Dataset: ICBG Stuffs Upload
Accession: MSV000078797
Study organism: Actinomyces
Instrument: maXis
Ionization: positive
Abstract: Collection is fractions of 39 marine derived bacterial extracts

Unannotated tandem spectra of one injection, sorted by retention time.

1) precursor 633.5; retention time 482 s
(51.9,203);(57.5,226);(123.1,187);(137.1,636);(159.0,652);(159.0,207);(164.0,187);(227.0,999);(347.2,199);(361.2,199);(373.3,199);(376.3,219);(378.3,199);(417.3,195);(519.4,480);(520.4,457);(617.5,230);(633.5,917)

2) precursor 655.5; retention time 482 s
(159.0,214);(192.1,222);(277.1,190);(309.5,210);(334.9,218);(368.2,194);(371.1,187);(381.2,190);(385.2,319);(391.3,179);(399.3,291);(400.3,299);(413.3,999);(414.3,241);(597.3,183);(628.5,179);(655.5,699);(655.5,832)

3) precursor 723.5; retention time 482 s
(177.1,217);(195.6,225);(201.1,225);(243.9,247);(375.3,242);(399.3,803);(413.3,710);(414.3,442);(628.5,225);(655.5,999);(656.5,451);(657.5,293);(685.4,366);(686.4,238);(701.7,230);(721.5,867);(723.5,255);(723.8,225)

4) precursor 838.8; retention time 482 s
(158.9,119);(159.0,290);(160.0,119);(160.0,171);(173.1,119);(191.0,124);(227.0,999);(228.0,117);(309.8,114);(362.9,250);(403.9,107);(430.9,176);(541.3,105);(714.4,109);(743.5,114);(826.8,102);(836.6,176);(838.6,150)

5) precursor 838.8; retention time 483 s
(48.2,151);(81.8,157);(135.0,130);(159.0,309);(160.0,139);(227.0,999);(235.1,133);(243.1,133);(271.0,151);(294.9,218);(294.9,133);(362.9,315);(387.1,127);(413.3,130);(430.9,224);(438.4,133);(654.8,130);(718.0,142)

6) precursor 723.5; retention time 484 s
(161.1,272);(189.1,369);(287.1,278);(320.4,283);(399.3,272);(404.9,272);(413.3,999);(414.3,283);(509.1,315);(553.3,272);(655.5,726);(656.5,556);(662.5,289);(685.4,625);(686.4,289);(686.5,289);(721.5,630);(723.5,449)

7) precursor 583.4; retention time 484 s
(91.3,123);(122.0,139);(159.0,173);(176.0,135);(207.1,129);(238.5,129);(275.2,120);(406.9,135);(419.2,170);(435.9,139);(479.3,126);(520.8,123);(538.0,135);(548.3,135);(552.8,135);(581.4,142);(583.4,999);(583.5,120)

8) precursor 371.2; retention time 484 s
(109.1,301);(127.9,55);(129.0,294);(189.0,315);(233.1,274);(280.1,192);(299.1,205);(303.2,246);(313.2,212);(315.1,246);(368.4,999);(369.3,246);(369.4,246)

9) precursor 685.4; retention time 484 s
(93.1,272);(107.6,267);(132.6,272);(159.0,539);(210.1,256);(226.9,289);(262.1,262);(291.1,262);(330.9,262);(371.2,272);(417.3,315);(434.7,320);(627.6,272);(644.3,422);(670.4,278);(683.4,374);(685.4,326);(685.4,999)

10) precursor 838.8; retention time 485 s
(88.3,231);(159.0,519);(163.0,204);(178.9,240);(180.2,222);(202.7,209);(226.9,999);(269.1,200);(279.1,266);(294.9,182);(331.2,218);(362.9,519);(364.9,178);(375.2,178);(381.1,178);(430.9,462);(642.7,186);(711.6,200)

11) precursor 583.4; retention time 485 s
(102.1,285);(161.0,203);(175.0,236);(211.1,188);(222.1,246);(223.1,198);(240.9,241);(243.1,208);(293.2,227);(343.2,232);(353.9,232);(356.8,198);(364.9,188);(375.2,193);(449.2,179);(583.3,193);(583.4,999);(583.4,179)

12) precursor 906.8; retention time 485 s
(75.1,218);(157.8,205);(159.0,222);(177.6,196);(181.2,218);(227.0,999);(228.0,209);(282.0,244);(348.9,205);(362.9,532);(429.6,214);(430.9,314);(431.0,231);(575.3,201);(632.2,218);(656.5,305);(903.6,240);(905.1,192)

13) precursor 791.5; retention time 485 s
(91.0,261);(115.1,318);(177.1,230);(178.1,251);(227.0,374);(317.2,277);(399.3,466);(400.3,266);(413.3,400);(413.3,261);(436.9,266);(637.4,251);(655.5,999);(656.5,553);(657.5,261);(659.5,236);(698.0,251);(728.4,266)

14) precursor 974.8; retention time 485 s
(60.0,150);(159.0,288);(163.0,198);(227.0,999);(236.8,153);(252.9,210);(264.2,210);(362.9,299);(371.2,165);(427.3,150);(430.9,517);(433.0,142);(498.9,150);(498.9,138);(537.2,161);(578.3,157);(634.9,138);(971.7,157)

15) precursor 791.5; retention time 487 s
(159.0,400);(160.0,270);(161.1,306);(227.0,488);(309.2,359);(371.2,311);(383.4,282);(397.2,276);(399.2,341);(413.3,311);(457.3,288);(602.9,288);(655.5,999);(656.5,464);(714.5,311);(738.0,353);(760.0,282);(770.2,306)

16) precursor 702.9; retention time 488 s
(147.3,230);(153.1,207);(159.0,999);(226.9,805);(307.1,189);(345.2,198);(349.1,203);(362.9,189);(429.3,252);(491.2,189);(559.4,203);(589.4,220);(605.4,198);(677.8,283);(684.2,248);(699.7,216);(701.0,356);(701.0,194)

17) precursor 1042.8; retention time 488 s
(170.1,180);(227.0,999);(233.2,176);(243.9,280);(358.1,180);(360.2,180);(362.9,539);(399.2,222);(430.9,322);(539.7,180);(567.9,226);(603.4,205);(656.5,192);(681.5,184);(702.8,188);(727.6,217);(758.8,201);(772.7,209)

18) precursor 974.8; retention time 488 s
(91.9,147);(124.2,172);(142.8,172);(159.0,158);(160.0,147);(206.0,158);(226.9,999);(227.0,283);(362.9,376);(429.2,161);(430.9,226);(451.3,197);(472.9,154);(498.9,186);(502.9,165);(610.8,158);(745.2,179);(796.8,154)

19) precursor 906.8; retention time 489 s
(68.0,246);(106.9,240);(159.0,262);(162.9,235);(187.4,289);(227.0,999);(263.0,240);(294.9,422);(311.3,246);(345.2,272);(362.9,652);(363.0,443);(403.3,235);(443.0,251);(458.8,353);(498.9,267);(656.5,289);(681.5,251)

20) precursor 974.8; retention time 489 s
(159.0,534);(176.0,270);(227.0,999);(228.0,258);(305.2,327);(362.9,591);(428.2,247);(430.9,936);(498.9,413);(556.4,304);(559.3,247);(566.9,258);(589.3,258);(641.6,253);(665.7,253);(682.3,362);(961.1,247);(971.7,287)

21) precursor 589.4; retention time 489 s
(132.7,350);(163.1,336);(184.9,552);(249.2,313);(252.9,343);(252.9,395);(287.2,336);(344.9,380);(378.3,410);(386.2,388);(479.3,336);(491.4,320);(569.5,373);(586.4,373);(586.6,320);(587.4,738);(587.5,403);(589.4,999)

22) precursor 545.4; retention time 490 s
(122.0,128);(149.1,177);(219.1,135);(226.7,156);(237.1,128);(360.2,149);(431.3,128);(471.3,135);(483.4,135);(485.4,170);(487.3,128);(488.4,128);(503.4,213);(527.3,138);(543.4,142);(545.3,198);(545.4,999);(545.7,163)

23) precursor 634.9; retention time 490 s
(91.0,197);(115.1,999);(150.6,197);(159.0,863);(159.1,201);(226.9,847);(264.1,226);(351.3,247);(380.2,201);(383.3,243);(410.8,197);(423.3,218);(443.0,210);(510.8,197);(524.9,201);(604.4,247);(609.1,296);(616.5,341)

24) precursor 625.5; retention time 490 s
(51.5,335);(115.1,999);(116.0,371);(116.1,718);(125.7,353);(144.0,437);(177.2,520);(305.3,449);(333.3,401);(351.3,437);(352.3,634);(365.3,473);(366.3,407);(396.2,341);(528.8,353);(582.9,347);(625.4,485);(625.5,502)

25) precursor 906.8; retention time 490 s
(102.1,107);(158.7,127);(159.0,257);(195.1,103);(227.0,999);(227.0,97);(245.1,115);(289.0,109);(295.0,109);(345.9,99);(362.9,173);(363.0,134);(369.2,113);(430.9,358);(514.3,105);(581.3,103);(607.0,97);(633.8,119)

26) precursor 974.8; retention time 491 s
(60.4,200);(159.0,168);(216.9,179);(227.0,999);(228.0,175);(230.9,186);(252.1,193);(294.9,197);(298.9,182);(315.1,175);(350.9,193);(362.9,277);(395.2,182);(430.9,376);(645.5,164);(669.5,193);(673.5,182);(909.6,190)

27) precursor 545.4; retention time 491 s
(91.0,287);(135.0,337);(163.9,312);(187.7,262);(243.1,293);(263.1,256);(275.2,250);(307.1,256);(322.9,275);(347.3,262);(403.2,256);(420.8,275);(447.3,262);(485.4,275);(486.3,300);(509.3,275);(543.5,262);(545.4,999)

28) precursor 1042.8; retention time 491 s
(100.5,164);(137.7,145);(159.0,182);(174.9,154);(180.1,139);(227.0,999);(227.0,145);(294.9,224);(345.1,142);(362.9,260);(366.9,142);(416.6,136);(430.9,191);(439.2,170);(669.5,173);(789.7,136);(829.7,148);(875.8,197)

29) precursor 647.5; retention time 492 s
(72.0,146);(94.4,127);(113.5,120);(117.1,120);(137.1,472);(155.1,216);(374.3,136);(375.3,143);(393.3,186);(533.4,150);(534.5,195);(561.6,153);(612.3,120);(629.4,127);(630.5,143);(644.1,146);(645.5,157);(647.5,999)

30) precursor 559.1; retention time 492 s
(137.1,344);(216.9,303);(220.9,289);(222.9,372);(226.9,799);(263.1,303);(287.1,372);(312.9,400);(325.2,393);(365.2,296);(468.0,303);(517.4,344);(525.4,303);(526.3,386);(539.3,372);(557.3,317);(559.1,999);(559.4,379)

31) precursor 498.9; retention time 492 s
(57.6,267);(82.1,267);(96.0,267);(152.2,214);(159.0,999);(184.9,450);(191.0,220);(196.1,241);(227.0,424);(276.9,241);(294.0,282);(294.9,220);(305.2,220);(336.8,241);(422.2,230);(439.3,256);(492.1,214);(499.2,246)

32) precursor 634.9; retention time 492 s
(60.0,197);(116.1,345);(123.1,218);(159.0,612);(177.0,186);(227.0,999);(237.1,179);(281.1,186);(323.3,183);(352.3,172);(366.3,341);(414.5,172);(439.2,179);(582.4,179);(589.9,183);(616.5,176);(631.9,190);(634.5,211)

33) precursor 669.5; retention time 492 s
(45.1,157);(159.0,418);(160.0,148);(177.1,543);(237.1,202);(283.1,137);(354.1,134);(387.5,131);(413.3,999);(414.3,262);(427.3,282);(447.3,154);(561.5,148);(607.1,134);(644.7,140);(652.4,131);(667.5,131);(669.5,971)

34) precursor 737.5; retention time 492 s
(125.1,127);(135.0,145);(188.9,189);(193.1,140);(201.1,115);(226.9,255);(317.2,125);(393.3,142);(413.3,786);(414.3,130);(427.3,147);(577.4,120);(637.7,149);(668.5,120);(669.5,999);(670.5,309);(671.5,186);(737.5,140)

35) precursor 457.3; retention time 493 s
(118.1,222);(136.8,201);(179.1,217);(219.8,196);(249.9,222);(260.3,96);(331.2,105);(397.6,192);(399.4,167);(414.3,159);(433.3,171);(437.2,109);(443.4,272);(455.3,150);(455.3,88);(457.3,117);(457.3,999);(457.4,125)

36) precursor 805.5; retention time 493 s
(130.0,130);(140.5,141);(159.0,147);(347.3,161);(399.3,155);(399.3,184);(408.2,138);(413.3,861);(414.3,248);(427.3,158);(529.5,144);(630.3,135);(648.4,135);(669.5,999);(670.5,475);(671.5,173);(773.5,132);(783.8,132)

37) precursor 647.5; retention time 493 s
(137.1,628);(155.1,102);(172.1,96);(216.8,109);(360.3,100);(373.3,111);(374.3,178);(391.3,185);(504.6,113);(533.5,140);(534.5,147);(535.5,162);(629.5,160);(630.5,100);(644.8,107);(645.6,102);(647.4,107);(647.5,999)

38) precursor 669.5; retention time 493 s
(97.2,96);(121.1,87);(137.1,91);(177.1,181);(180.2,95);(201.1,150);(226.9,89);(271.0,116);(301.2,98);(388.8,96);(413.3,770);(414.3,457);(414.3,160);(427.3,281);(667.4,98);(667.6,133);(668.0,110);(669.5,999)

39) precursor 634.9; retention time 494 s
(90.9,151);(109.5,139);(113.1,169);(115.1,136);(123.1,139);(134.0,136);(137.1,142);(159.0,537);(159.1,136);(227.0,999);(366.3,145);(374.3,154);(383.4,136);(496.8,130);(519.4,160);(534.4,154);(599.4,154);(635.1,145)

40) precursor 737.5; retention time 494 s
(159.0,113);(189.2,120);(235.7,118);(287.2,132);(330.3,125);(395.3,202);(413.3,371);(414.3,282);(426.3,120);(427.3,221);(433.3,116);(443.0,116);(506.4,156);(669.5,999);(670.5,392);(712.5,116);(737.5,149);(737.5,116)

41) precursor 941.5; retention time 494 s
(147.4,245);(159.0,175);(165.1,179);(226.9,221);(335.2,214);(347.9,182);(510.8,196);(543.4,200);(669.5,999);(670.5,309);(671.5,217);(672.5,182);(705.5,200);(737.5,484);(737.6,189);(738.5,224);(910.1,175);(939.6,231)

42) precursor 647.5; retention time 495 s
(115.0,120);(132.9,113);(137.1,999);(138.1,104);(243.1,140);(262.9,106);(369.3,142);(374.3,155);(391.3,200);(533.5,275);(534.4,129);(625.1,100);(629.5,160);(630.5,131);(631.5,122);(645.5,126);(645.6,109);(647.5,577)

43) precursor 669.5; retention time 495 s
(55.3,103);(103.9,99);(123.0,89);(123.0,101);(159.0,105);(203.0,98);(226.9,130);(240.9,89);(333.2,98);(369.3,181);(413.3,999);(414.3,276);(414.3,108);(511.4,105);(513.8,121);(644.4,99);(669.4,155);(669.5,921)

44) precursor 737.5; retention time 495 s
(105.2,162);(128.2,125);(133.0,125);(177.1,131);(191.4,167);(389.9,133);(413.3,999);(414.3,230);(479.7,131);(669.5,735);(670.5,494);(671.5,188);(672.5,186);(700.5,233);(718.5,144);(737.5,157);(737.5,131);(737.7,128)

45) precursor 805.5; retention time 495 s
(82.7,108);(191.0,113);(227.0,153);(329.2,96);(351.0,91);(405.9,102);(406.7,104);(413.3,515);(419.3,98);(516.3,94);(535.3,104);(580.0,128);(669.0,94);(669.5,999);(670.5,370);(671.6,106);(772.0,102);(802.8,91)

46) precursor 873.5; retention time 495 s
(135.0,145);(173.0,155);(227.0,357);(279.1,139);(305.1,161);(371.2,155);(400.9,155);(413.3,389);(413.3,187);(414.3,275);(427.3,155);(451.0,149);(486.7,161);(668.5,190);(669.5,999);(670.5,316);(697.8,149);(873.5,149)

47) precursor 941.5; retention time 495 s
(146.2,291);(227.0,658);(241.0,251);(362.9,241);(389.8,256);(413.3,251);(413.3,236);(418.1,256);(420.9,236);(430.9,286);(449.2,241);(498.9,236);(583.6,261);(662.8,236);(669.5,999);(670.5,482);(671.5,592);(737.5,351)

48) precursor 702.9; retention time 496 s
(107.0,169);(107.0,235);(115.1,176);(159.0,584);(205.1,187);(226.9,999);(264.9,195);(272.2,169);(273.2,198);(280.1,180);(298.5,180);(320.9,173);(357.2,169);(362.9,272);(477.3,173);(551.8,187);(609.8,173);(700.0,173)

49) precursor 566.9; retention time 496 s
(60.8,248);(85.1,271);(98.8,266);(104.2,243);(115.7,347);(124.0,231);(127.4,225);(159.0,838);(184.9,260);(196.6,248);(218.5,306);(227.0,999);(254.1,248);(313.2,243);(436.3,271);(545.4,283);(564.4,260);(565.3,283)

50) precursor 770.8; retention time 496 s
(159.0,899);(159.0,203);(224.8,179);(226.9,999);(227.9,203);(271.0,175);(294.9,442);(362.9,283);(366.2,175);(371.1,199);(437.9,175);(499.1,191);(507.9,179);(531.4,223);(617.4,203);(706.5,175);(733.4,195);(770.5,195)

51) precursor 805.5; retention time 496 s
(74.5,193);(142.4,179);(159.0,186);(226.9,314);(228.0,175);(256.7,219);(383.2,233);(399.2,193);(400.9,204);(409.2,211);(413.3,401);(414.3,222);(427.3,179);(489.8,193);(651.4,182);(669.5,999);(670.5,299);(803.6,186)

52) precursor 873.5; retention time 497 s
(90.2,261);(153.0,246);(226.9,376);(362.9,290);(408.8,212);(413.3,217);(429.3,227);(431.4,304);(453.3,212);(472.8,420);(669.5,999);(670.5,637);(671.5,618);(737.5,227);(808.0,261);(809.0,232);(839.9,265);(847.5,275)

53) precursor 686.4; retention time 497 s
(163.1,440);(200.1,421);(226.9,458);(235.5,449);(251.0,394);(291.1,449);(335.3,440);(468.3,531);(472.4,394);(472.9,458);(525.5,421);(627.6,412);(628.4,440);(667.8,477);(668.4,431);(671.5,477);(686.4,999);(686.5,504)

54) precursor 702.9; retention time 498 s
(52.1,115);(52.8,108);(91.0,201);(117.8,111);(159.0,279);(186.1,148);(227.0,999);(294.9,143);(295.1,113);(363.0,127);(417.2,115);(524.9,115);(555.0,111);(579.4,118);(662.6,155);(679.5,127);(700.0,131);(703.1,113)

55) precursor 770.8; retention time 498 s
(154.1,111);(159.0,439);(226.9,999);(251.1,111);(294.9,148);(360.8,109);(362.9,259);(364.0,111);(401.3,116);(413.3,123);(430.9,173);(564.4,111);(573.5,127);(599.5,134);(681.6,113);(702.6,118);(749.9,111);(768.9,113)

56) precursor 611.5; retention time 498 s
(115.1,999);(116.1,331);(135.0,417);(151.1,370);(217.0,304);(267.0,344);(302.2,311);(337.3,364);(351.3,337);(356.3,311);(369.3,364);(428.9,337);(465.3,351);(557.7,344);(609.4,476);(609.8,390);(611.4,337);(611.9,470)

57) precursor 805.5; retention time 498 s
(160.0,174);(226.9,323);(243.9,233);(271.0,200);(317.3,155);(327.2,153);(362.1,135);(413.3,407);(414.3,138);(427.3,165);(433.0,165);(487.9,155);(669.5,999);(670.5,326);(695.5,138);(721.7,161);(750.5,144);(802.0,159)

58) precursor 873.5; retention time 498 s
(127.7,262);(192.6,222);(227.0,301);(228.0,236);(238.2,231);(259.1,218);(307.1,218);(352.9,366);(413.3,476);(414.3,240);(437.5,231);(479.3,249);(545.5,222);(668.9,214);(669.5,999);(670.5,637);(672.5,218);(839.5,257)

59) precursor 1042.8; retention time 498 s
(123.0,152);(159.0,156);(171.8,162);(189.1,176);(227.0,999);(294.9,159);(306.9,162);(362.9,391);(381.3,159);(430.9,429);(437.2,156);(566.9,159);(581.4,159);(649.5,156);(669.5,176);(693.8,176);(948.1,180);(979.6,156)

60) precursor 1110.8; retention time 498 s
(80.3,263);(159.0,258);(226.9,999);(297.1,252);(323.4,227);(362.9,412);(366.9,247);(430.9,258);(437.2,232);(498.9,237);(634.9,366);(669.5,293);(685.9,242);(797.1,232);(850.0,268);(883.3,252);(890.2,237);(1069.9,268)

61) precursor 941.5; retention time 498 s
(95.5,248);(151.1,282);(189.0,333);(205.7,339);(223.1,265);(227.0,610);(283.2,310);(330.2,327);(388.8,265);(396.7,293);(430.9,248);(508.3,310);(583.6,316);(609.8,282);(653.7,265);(669.5,999);(670.5,497);(737.5,322)

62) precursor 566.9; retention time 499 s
(144.5,276);(159.0,999);(160.0,287);(161.0,326);(186.1,315);(227.0,960);(228.0,441);(251.1,309);(252.9,276);(347.2,260);(481.2,304);(533.8,326);(536.2,287);(544.4,265);(544.7,270);(545.4,281);(546.7,276);(563.4,403)

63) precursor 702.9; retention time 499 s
(67.1,143);(108.2,143);(123.1,178);(159.0,643);(177.0,150);(210.6,150);(227.0,999);(265.9,146);(362.9,213);(493.1,159);(649.5,169);(670.5,172);(679.4,153);(699.4,146);(699.6,185);(700.5,150);(700.9,162);(702.5,165)

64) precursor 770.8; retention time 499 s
(87.3,149);(144.0,213);(159.0,402);(169.8,172);(202.1,186);(207.1,199);(227.0,999);(230.9,364);(237.2,246);(238.1,155);(279.1,165);(430.9,152);(528.8,159);(700.7,175);(745.5,179);(767.8,179);(768.6,226);(769.3,172)

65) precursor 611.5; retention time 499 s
(98.6,319);(115.1,999);(139.1,361);(178.9,326);(201.0,319);(205.2,340);(254.6,411);(255.2,333);(277.2,326);(338.3,383);(347.2,369);(349.2,376);(351.3,489);(357.2,340);(566.4,404);(573.3,383);(576.4,347);(608.4,347)

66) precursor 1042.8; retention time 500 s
(134.9,194);(137.0,163);(137.1,209);(151.1,182);(222.3,163);(226.9,999);(301.2,186);(307.2,182);(347.1,163);(361.3,194);(362.9,163);(371.2,174);(385.3,178);(430.9,585);(489.4,170);(633.3,170);(857.6,166);(965.8,174)

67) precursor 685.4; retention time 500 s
(144.0,80);(179.1,95);(209.1,102);(249.2,85);(253.1,74);(273.1,71);(360.9,95);(468.8,77);(614.2,95);(619.5,73);(661.5,94);(665.1,73);(683.4,91);(683.6,83);(683.6,85);(685.4,999);(685.5,137);(685.7,96)

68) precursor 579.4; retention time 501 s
(116.1,216);(130.2,234);(133.0,246);(148.1,225);(151.1,208);(163.1,212);(209.1,208);(235.1,221);(249.1,225);(301.2,999);(302.2,298);(321.1,251);(349.2,260);(405.3,251);(576.4,281);(577.3,251);(577.4,484);(577.5,238)

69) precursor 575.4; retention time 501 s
(151.0,240);(251.6,283);(291.2,230);(301.2,716);(304.1,240);(309.1,255);(461.3,365);(463.3,370);(464.3,380);(507.4,250);(517.4,418);(531.4,346);(572.3,240);(573.3,562);(573.4,255);(573.4,327);(573.5,288);(575.4,999)

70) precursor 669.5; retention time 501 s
(160.0,163);(195.1,175);(196.1,169);(245.1,181);(395.3,166);(413.3,417);(413.3,208);(447.6,172);(491.6,245);(501.5,169);(611.0,181);(667.6,232);(669.4,193);(669.4,178);(669.4,193);(669.5,999);(669.6,169);(669.6,193)

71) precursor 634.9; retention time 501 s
(115.1,360);(135.1,399);(181.1,416);(192.1,495);(219.1,360);(225.1,423);(226.9,999);(284.1,392);(307.1,423);(363.3,488);(365.2,375);(569.1,432);(576.3,375);(632.4,567);(632.5,479);(632.5,583);(634.5,543);(634.9,408)

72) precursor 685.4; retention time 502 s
(117.1,87);(133.8,87);(171.0,86);(335.2,97);(441.3,83);(557.5,86);(573.0,86);(656.4,97);(680.9,78);(682.9,103);(683.5,134);(683.5,105);(683.6,109);(685.3,159);(685.4,999);(685.6,211);(685.6,99);(685.6,100)

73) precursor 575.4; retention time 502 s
(163.1,322);(184.9,297);(235.1,341);(264.2,310);(301.2,999);(303.2,310);(342.2,335);(372.2,322);(463.3,468);(508.3,329);(553.3,386);(572.5,392);(573.3,310);(573.3,576);(573.4,373);(573.5,576);(575.4,373);(575.5,398)

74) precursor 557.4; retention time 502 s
(111.2,335);(226.9,294);(279.1,283);(301.2,999);(301.6,294);(302.2,283);(323.0,266);(350.3,283);(377.1,289);(403.3,260);(411.4,277);(484.2,341);(503.5,312);(514.4,260);(554.8,266);(554.9,306);(557.4,387);(557.5,606)
